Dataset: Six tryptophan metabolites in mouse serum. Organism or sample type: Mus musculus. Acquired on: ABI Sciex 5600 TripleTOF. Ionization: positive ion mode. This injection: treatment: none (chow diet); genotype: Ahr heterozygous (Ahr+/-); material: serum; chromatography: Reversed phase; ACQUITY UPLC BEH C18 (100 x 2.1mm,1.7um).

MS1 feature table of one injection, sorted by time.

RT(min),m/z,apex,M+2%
6.74,60.0440,1.4e2,-
6.74,131.9290,1.4e2,-
6.74,116.0693,8.0e1,-
6.74,84.9591,8.0e1,-
6.78,285.1307,4.2e2,-
6.78,832.4908,4.1e2,-
6.78,153.0903,3.3e2,-
6.78,251.1268,1.9e2,-
6.78,705.4248,1.5e2,-
6.78,89.9392,1.4e2,-
6.78,186.9553,1.2e2,-
6.78,71.9286,1.2e2,-
6.78,124.0861,1.1e2,-
6.78,72.9365,1.1e2,-
6.78,663.8704,1.1e2,-
6.78,143.9579,9.4e1,-
6.82,587.3321,4.8e2,-
6.82,719.4100,3.7e2,-
6.82,419.2253,3.5e2,-
6.82,193.0832,3.1e2,-
6.82,125.0952,2.0e2,-
6.82,239.1285,1.9e2,-
6.82,547.5819,1.6e2,-
6.82,108.0798,1.2e2,-
6.82,824.9812,1.1e2,-
6.87,416.2841,8.2e2,-
6.87,137.0956,5.4e2,-
6.87,259.1529,5.2e2,-
6.87,444.3147,5.1e2,-
6.87,209.0778,3.3e2,-
6.87,195.1002,3.3e2,-
6.87,119.0849,3.1e2,-
6.87,245.0760,2.0e2,-
6.87,173.0785,1.4e2,-
6.87,838.4757,1.2e2,-
6.87,169.0848,7.8e1,-
6.91,399.2575,8.1e2,-
6.91,642.8681,3.6e2,-
6.91,311.1443,1.9e2,-
6.91,265.1035,1.5e2,-
6.91,239.1240,7.9e1,-
6.95,435.2193,9.4e2,-
6.95,325.2220,3.5e2,-
6.95,658.3739,1.7e2,-
6.95,370.2786,1.6e2,-
6.95,483.2734,1.6e2,-
6.95,461.2936,1.3e2,-
6.99,430.2621,1.4e2,-
6.99,205.0851,7.9e1,-
7.04,245.1378,4.5e2,-
7.04,361.1832,4.0e2,-
7.04,698.4036,3.8e2,-
7.04,227.1266,3.7e2,-
7.04,394.1963,3.4e2,-
7.04,944.5499,2.9e2,-
7.04,538.8104,2.6e2,-
7.04,481.2637,2.2e2,-
7.04,602.3376,2.0e2,-
7.04,155.1061,2.0e2,-
7.04,676.9153,2.0e2,-
7.04,287.1479,1.9e2,-
7.04,830.4741,1.8e2,-
7.04,895.0057,1.8e2,-
7.04,149.0219,1.1e2,-
7.04,309.2029,1.0e2,-
7.04,195.9116,9.8e1,-
7.08,419.1338,3.5e2,-
7.08,335.0224,1.9e2,-
7.08,817.9676,1.8e2,-
7.08,761.9391,1.4e2,-
7.08,98.9603,6.2e1,-
7.08,84.9941,5.8e1,-
7.12,235.0943,6.1e2,-
7.12,375.1565,5.2e2,-
7.12,753.9364,4.8e2,-
7.12,649.8731,3.0e2,-
7.12,177.0895,2.4e2,-
7.12,656.0651,2.2e2,-
7.12,844.4770,1.6e2,-
7.12,237.1107,1.3e2,-
7.12,126.9623,1.2e2,-
7.17,443.2835,7.3e2,-
7.17,269.1352,6.8e2,-
7.17,478.1847,6.1e2,-
7.17,809.4685,5.2e2,-
7.17,488.3410,4.5e2,-
7.17,650.3787,4.3e2,-
7.17,594.3434,4.2e2,-
7.17,595.3432,3.1e2,-
7.17,213.1100,3.1e2,-
7.17,768.9407,2.6e2,-
7.17,122.0957,2.4e2,-
7.17,713.4060,2.4e2,-
7.17,236.9390,2.0e2,-
7.17,788.4493,2.0e2,-
7.17,271.1517,1.8e2,-
7.17,291.1204,1.5e2,-
7.17,82.9964,1.4e2,-
7.21,229.1400,1.7e2,-
7.30,479.2442,7.1e2,-
7.30,299.1456,6.2e2,-
7.30,197.0781,3.5e2,-
7.30,936.0459,2.9e2,-
7.34,865.0000,5.0e2,-
7.34,920.5402,4.9e2,-
7.34,255.0574,4.3e2,-
7.34,53.0132,4.0e2,-
7.34,386.2727,3.6e2,-
7.38,761.4470,7.3e2,-
7.38,405.2077,6.0e2,-
7.38,816.4770,5.9e2,-
7.38,327.1399,5.2e2,-
7.38,873.5208,4.7e2,-
7.38,991.0817,4.5e2,-
7.38,880.0048,4.3e2,-
7.38,730.1083,3.9e2,-
7.38,335.1244,3.8e2,-
7.38,957.5452,2.5e2,-
7.38,886.5196,2.4e2,-
7.43,976.5730,5.0e2,-
7.43,604.0473,2.4e2,-
7.47,487.3089,7.8e2,-
7.47,984.5774,3.1e2,-
7.47,113.9621,2.6e2,-
7.56,197.1163,1.0e3,-
7.56,503.2147,7.5e2,-
7.56,983.0811,3.3e2,-
7.56,964.5742,3.2e2,-
7.60,430.3005,7.9e2,-
7.60,928.0489,4.5e2,-
7.60,162.0758,3.6e2,-
7.60,793.9806,3.1e2,-
7.60,281.1364,2.7e2,-
7.64,255.1580,8.6e2,-
7.64,413.2721,4.5e2,-
7.64,531.3356,4.3e2,-
7.64,816.9834,3.5e2,-
7.64,954.9012,2.3e2,-
7.69,449.2358,3.7e2,-
7.69,964.8927,2.1e2,-
7.73,993.9774,4.5e2,-
7.86,361.2199,6.2e2,-
7.86,959.5708,3.7e2,-
7.86,567.2970,2.9e2,-
7.86,885.5254,2.2e2,-
7.90,457.3005,5.2e2,-
7.90,987.8068,5.1e2,-
7.90,996.9336,4.6e2,-
7.90,964.8432,3.2e2,-
7.90,999.5919,3.1e2,-
7.90,915.5315,3.0e2,-
7.90,958.5752,2.9e2,-
7.90,877.5312,2.4e2,-
7.90,208.9431,2.4e2,-
7.90,891.5248,2.2e2,-
7.90,141.9583,1.9e2,-
7.90,909.5479,1.7e2,-
7.90,959.2229,1.5e2,-
7.94,922.5548,5.8e2,-
7.94,474.3265,4.1e2,-
7.94,981.3554,4.0e2,-
7.94,964.3531,3.4e2,-
7.94,993.5824,3.2e2,-
7.94,989.5935,3.2e2,-
7.94,998.5960,2.6e2,-
7.94,934.5649,2.1e2,-
7.94,940.5801,2.0e2,-
7.94,927.3005,1.7e2,-
8.03,493.2631,6.2e2,-
8.03,186.2212,5.2e2,-
8.03,335.1282,4.7e2,-
8.03,988.5956,2.7e2,-
8.03,896.3492,2.0e2,-
8.07,405.2446,7.5e2,-
8.07,937.7641,4.5e2,-
8.07,970.5961,3.8e2,-
8.07,962.5848,3.2e2,-
8.07,821.8633,3.2e2,-
8.07,341.1560,3.1e2,-
8.07,964.5692,3.0e2,-
8.07,887.5358,2.3e2,-
8.07,972.5747,2.3e2,-
8.07,190.9320,2.1e2,-
8.07,956.8461,1.9e2,-
8.07,223.0930,1.9e2,-
8.07,982.4025,1.8e2,-
8.07,128.9509,1.5e2,-
8.12,641.3662,6.8e2,-
8.12,323.0565,2.4e2,-
8.16,271.1538,8.2e2,-
8.16,332.1805,4.8e2,-
8.16,501.3243,4.7e2,-
8.16,227.1269,4.5e2,-
8.16,245.1373,4.2e2,-
8.16,155.1060,3.7e2,-
8.16,109.1008,3.6e2,-
8.16,518.3514,3.5e2,-
8.16,416.9941,3.4e2,-
8.16,995.0939,2.1e2,-
8.16,990.1980,1.5e2,-
8.20,367.0224,4.6e2,-
8.20,179.1058,3.0e2,-
8.20,996.4072,2.5e2,-
8.20,992.4004,2.0e2,-
8.20,986.5793,1.8e2,-
8.20,195.9112,1.2e2,-
8.25,327.1770,7.4e2,-
8.29,537.2844,3.3e2,-
8.29,359.2037,2.4e2,-
8.29,998.0040,2.1e2,-
8.29,984.8075,2.1e2,-
8.29,413.2654,1.6e2,-
8.29,984.6011,1.6e2,-
8.29,108.0802,9.2e1,-
8.29,82.9967,9.0e1,-
8.29,72.9363,7.8e1,-
8.29,55.9340,7.7e1,-
8.33,685.3952,5.4e2,-
8.33,354.1926,4.4e2,-
8.33,562.3793,3.9e2,-
8.33,96.9605,2.8e2,-
8.33,295.1544,2.6e2,-
8.33,281.1363,2.3e2,-
8.33,236.9373,1.1e2,-
8.33,970.5660,1.0e2,-
8.33,71.9287,8.5e1,-
8.38,545.3508,2.9e2,-
8.38,191.1054,2.2e2,-
8.42,157.1220,6.7e2,-
8.42,449.2713,6.6e2,-
8.46,69.9926,5.2e1,-
8.55,729.4258,2.8e2,-
8.55,317.1753,2.6e2,-
8.55,376.2053,2.5e2,-
8.59,545.2213,9.7e2,-
8.59,153.0907,7.5e2,-
8.59,298.0712,6.8e2,-
8.59,266.1282,6.5e2,-
8.59,233.5432,6.4e2,-
8.59,327.1778,5.6e2,-
8.59,121.1008,5.5e2,-
8.59,264.1816,3.8e2,-
8.59,193.1230,3.7e2,-
8.59,552.9931,2.6e2,-
8.59,471.3156,2.2e2,-
8.59,124.0862,1.6e2,-
8.63,342.0944,8.6e2,-
8.63,249.1100,8.5e2,-
8.63,629.2135,8.3e2,-
8.63,569.1968,7.7e2,-
8.63,331.2138,7.2e2,-
8.63,344.1003,6.7e2,-
8.63,389.0860,6.7e2,-
8.63,635.2273,4.4e2,-
8.63,589.3803,4.3e2,-
8.63,606.4078,3.8e2,-
8.63,318.0790,3.1e2,-
8.63,56.0115,2.4e2,-
8.63,143.0536,2.0e2,-
8.63,140.0680,1.6e2,-
8.68,398.2212,7.9e2,-
8.68,122.9635,4.0e2,-
8.68,122.0958,3.6e2,-
8.68,488.3407,2.7e2,-
8.68,239.1255,2.1e2,-
8.68,119.0854,1.1e2,-
8.76,273.1709,2.6e2,-
8.76,173.0785,1.3e2,-
8.81,253.1422,8.6e2,-
8.81,236.9406,5.3e2,-
8.81,633.3995,4.8e2,-
8.81,339.1887,4.6e2,-
8.81,195.0990,4.6e2,-
8.81,60.0442,2.1e2,-
8.81,128.9504,1.3e2,-
8.81,71.9289,1.3e2,-
8.85,295.1507,6.0e2,-
8.85,447.2561,3.0e2,-
8.85,515.3418,2.6e2,-
8.85,507.2757,1.9e2,-
8.85,89.9392,1.6e2,-
8.89,592.3181,4.6e2,-
8.89,98.9610,1.1e2,-
8.89,72.9366,9.9e1,-
8.94,699.4130,6.2e2,-
8.94,355.1702,3.7e2,-
8.94,350.2108,2.6e2,-
8.94,361.7022,2.3e2,-
8.94,993.2197,2.0e2,-
9.02,297.1677,3.7e2,-
9.02,251.1263,2.8e2,-
9.02,235.1309,9.8e1,-
9.02,225.1098,9.0e1,-
9.07,559.3679,1.4e2,-
9.11,139.1117,2.9e2,-
9.11,743.4407,2.0e2,-
9.15,581.3491,8.8e2,-
9.15,341.1925,8.3e2,-
9.15,383.2138,4.1e2,-
9.15,283.1889,3.0e2,-
9.15,285.1694,2.1e2,-
9.15,195.1008,2.0e2,-
9.15,380.7371,1.9e2,-
9.15,69.9934,1.3e2,-
9.15,361.2322,1.1e2,-
9.15,55.9341,1.0e2,-
9.15,125.0947,9.4e1,-
9.20,281.1357,9.5e2,-
9.20,516.2988,7.7e2,-
9.20,625.3746,7.3e2,-
9.20,324.1821,3.7e2,-
9.20,999.4417,3.5e2,-
9.20,241.1427,3.3e2,-
9.20,277.1415,3.2e2,-
9.20,413.1757,2.9e2,-
9.20,419.2601,2.1e2,-
9.20,413.2635,2.1e2,-
9.20,603.3922,2.1e2,-
9.20,271.1515,1.9e2,-
9.20,595.3291,1.7e2,-
9.20,249.1848,1.6e2,-
9.20,145.9289,1.6e2,-
9.20,68.9929,1.6e2,-
9.20,233.1145,1.5e2,-
9.20,149.0232,1.1e2,-
9.20,123.0806,7.9e1,-
9.24,874.9722,2.4e2,-
9.24,875.1001,1.3e2,-
9.28,854.2157,7.4e2,-
9.28,759.1926,7.4e2,-
9.28,759.3031,7.2e2,-
9.28,975.9618,6.9e2,-
9.28,975.8173,6.5e2,-
9.28,976.1028,6.0e2,-
9.28,759.0805,5.2e2,-
9.28,853.7156,4.0e2,-
9.28,854.4634,3.2e2,-
9.28,683.3768,2.5e2,-
9.28,683.4750,2.4e2,-
9.28,787.4613,1.8e2,-
9.28,55.0091,1.5e2,-
9.28,237.1099,1.3e2,-
9.28,874.7269,1.2e2,-
9.33,853.8427,7.4e2,-
9.33,759.5277,4.0e2,-
9.33,976.2428,3.5e2,-
9.33,975.5295,2.9e2,-
9.33,854.5896,2.5e2,-
9.33,75.0438,4.4e1,-
9.37,297.1307,9.5e2,-
9.37,462.2664,3.1e2,-
9.37,535.3053,1.1e2,-
9.41,669.3998,7.3e2,-
9.41,498.2883,7.1e2,-
9.41,538.2792,6.3e2,-
9.41,209.1164,4.5e2,-
9.41,346.1965,3.9e2,-
9.41,507.3106,3.7e2,-
9.41,560.2584,2.6e2,-
9.41,315.1777,2.5e2,-
9.41,327.1386,1.9e2,-
9.41,981.6828,1.9e2,-
9.41,387.1986,1.9e2,-
9.41,237.1468,1.9e2,-
9.41,223.1325,1.5e2,-
9.41,279.1587,1.0e2,-
9.45,159.9631,8.5e1,-
9.45,108.0805,8.5e1,-
9.50,251.1249,6.8e2,-
9.50,211.1319,2.3e2,-
9.50,161.0961,1.3e2,-
9.54,329.1570,3.3e2,-
9.54,368.2084,2.9e2,-
9.54,979.6723,1.6e2,-
9.54,201.1131,1.5e2,-
9.58,355.1061,5.8e2,-
9.58,225.1476,4.9e2,-
9.58,317.0887,2.4e2,-
9.58,288.0378,1.7e2,-
9.63,713.4282,8.2e2,-
9.63,263.1249,7.7e2,-
9.63,857.5963,4.3e2,-
9.63,333.8863,2.3e2,-
9.63,449.2557,1.3e2,-
9.63,987.7679,1.2e2,-
9.67,551.3386,6.1e2,-
9.67,263.1268,6.0e2,-
9.67,390.2222,4.0e2,-
9.67,217.1066,2.4e2,-
9.67,208.9426,2.3e2,-
9.67,267.1590,8.9e1,-
9.71,514.2809,4.6e2,-
9.71,757.4550,2.7e2,-
9.71,82.9961,8.7e1,-
9.76,312.0863,8.0e2,-
9.76,305.1323,5.9e2,-
9.76,369.1877,2.5e2,-
9.76,536.2663,2.5e2,-
9.80,932.0701,5.6e2,-
9.80,595.3635,4.4e2,-
